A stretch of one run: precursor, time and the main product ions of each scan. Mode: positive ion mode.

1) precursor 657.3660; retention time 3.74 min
mz: 657.366, int: 100

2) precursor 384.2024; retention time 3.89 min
mz: 381.700, int: 11
mz: 384.203, int: 100

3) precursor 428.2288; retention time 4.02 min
mz: 202.110, int: 6
mz: 425.216, int: 5
mz: 425.726, int: 8
mz: 428.228, int: 100

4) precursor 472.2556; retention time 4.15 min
mz: 144.075, int: 7
mz: 177.110, int: 7
mz: 469.243, int: 12
mz: 469.745, int: 9
mz: 470.250, int: 5
mz: 472.256, int: 100

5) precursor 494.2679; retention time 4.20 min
mz: 144.075, int: 6
mz: 491.259, int: 5
mz: 491.763, int: 9
mz: 492.271, int: 3
mz: 494.269, int: 100

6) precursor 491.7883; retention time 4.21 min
mz: 144.077, int: 98
mz: 177.111, int: 100
mz: 277.091, int: 64

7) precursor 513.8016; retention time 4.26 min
mz: 133.085, int: 77
mz: 144.079, int: 100
mz: 166.088, int: 61
mz: 177.112, int: 91

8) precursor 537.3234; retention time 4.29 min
mz: 133.086, int: 8
mz: 177.113, int: 11
mz: 535.288, int: 7
mz: 537.323, int: 100

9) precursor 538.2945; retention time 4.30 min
mz: 133.089, int: 4
mz: 144.074, int: 2
mz: 166.092, int: 4
mz: 177.107, int: 3
mz: 221.136, int: 3
mz: 535.291, int: 6
mz: 535.790, int: 3
mz: 538.295, int: 100

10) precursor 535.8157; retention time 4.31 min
mz: 133.085, int: 58
mz: 144.073, int: 100
mz: 188.099, int: 57
mz: 218.106, int: 70

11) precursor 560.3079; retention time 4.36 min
mz: 177.108, int: 5
mz: 557.295, int: 5
mz: 557.804, int: 3
mz: 560.306, int: 100

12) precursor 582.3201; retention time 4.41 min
mz: 144.084, int: 6
mz: 579.812, int: 5
mz: 582.320, int: 100

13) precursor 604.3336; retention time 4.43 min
mz: 144.077, int: 3
mz: 177.112, int: 4
mz: 601.826, int: 6
mz: 604.335, int: 100

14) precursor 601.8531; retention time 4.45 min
mz: 144.076, int: 100
mz: 166.087, int: 59
mz: 177.108, int: 60
mz: 600.295, int: 49

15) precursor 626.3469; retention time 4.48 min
mz: 166.088, int: 7
mz: 177.112, int: 6
mz: 626.348, int: 100

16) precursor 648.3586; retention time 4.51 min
mz: 144.075, int: 4
mz: 177.112, int: 5
mz: 645.846, int: 3
mz: 648.359, int: 100

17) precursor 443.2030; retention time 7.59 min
mz: 142.938, int: 15
mz: 175.055, int: 3
mz: 363.244, int: 8
mz: 437.185, int: 4
mz: 443.204, int: 100

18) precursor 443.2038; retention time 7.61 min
mz: 142.938, int: 26
mz: 363.247, int: 7
mz: 365.142, int: 9
mz: 370.192, int: 8
mz: 383.159, int: 6
mz: 401.173, int: 7
mz: 419.171, int: 12
mz: 437.188, int: 5
mz: 443.206, int: 100

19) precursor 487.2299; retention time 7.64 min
mz: 142.938, int: 14
mz: 365.145, int: 21
mz: 366.154, int: 6
mz: 367.279, int: 15
mz: 383.155, int: 28
mz: 384.157, int: 6
mz: 401.167, int: 34
mz: 402.168, int: 8
mz: 408.273, int: 5
mz: 419.177, int: 51
mz: 420.180, int: 14
mz: 421.169, int: 5
mz: 424.177, int: 6
mz: 437.188, int: 26
mz: 438.195, int: 5
mz: 442.183, int: 8
mz: 485.348, int: 5
mz: 487.229, int: 100

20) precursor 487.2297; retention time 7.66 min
mz: 142.939, int: 14
mz: 365.144, int: 18
mz: 367.145, int: 4
mz: 367.279, int: 4
mz: 383.155, int: 21
mz: 401.164, int: 22
mz: 402.167, int: 5
mz: 407.277, int: 7
mz: 419.178, int: 37
mz: 420.178, int: 8
mz: 421.182, int: 4
mz: 437.189, int: 11
mz: 438.181, int: 3
mz: 487.230, int: 100

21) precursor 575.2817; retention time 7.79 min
mz: 455.332, int: 12
mz: 495.329, int: 5
mz: 515.368, int: 6
mz: 575.282, int: 100

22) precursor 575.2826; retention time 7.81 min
mz: 455.332, int: 11
mz: 456.338, int: 3
mz: 495.324, int: 5
mz: 575.281, int: 100

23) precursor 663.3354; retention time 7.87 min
mz: 543.390, int: 4
mz: 544.390, int: 3
mz: 661.385, int: 2
mz: 663.334, int: 100

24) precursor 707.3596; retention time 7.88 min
mz: 587.409, int: 5
mz: 705.417, int: 8
mz: 707.360, int: 100

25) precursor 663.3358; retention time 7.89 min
mz: 543.389, int: 6
mz: 544.381, int: 2
mz: 563.397, int: 2
mz: 661.389, int: 6
mz: 663.336, int: 100

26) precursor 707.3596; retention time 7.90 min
mz: 587.417, int: 5
mz: 607.427, int: 3
mz: 707.359, int: 100

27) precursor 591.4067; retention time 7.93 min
mz: 591.404, int: 100

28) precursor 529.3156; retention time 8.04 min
mz: 227.202, int: 83
mz: 415.278, int: 50
mz: 529.318, int: 100

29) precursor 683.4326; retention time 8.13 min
mz: 385.175, int: 2
mz: 683.432, int: 100

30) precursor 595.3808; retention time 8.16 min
mz: 509.270, int: 4
mz: 595.378, int: 100

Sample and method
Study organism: Homo sapiens
MS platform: maXis
Sample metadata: material: child mattress dust; health: asthma
Dataset: Mattress Dust
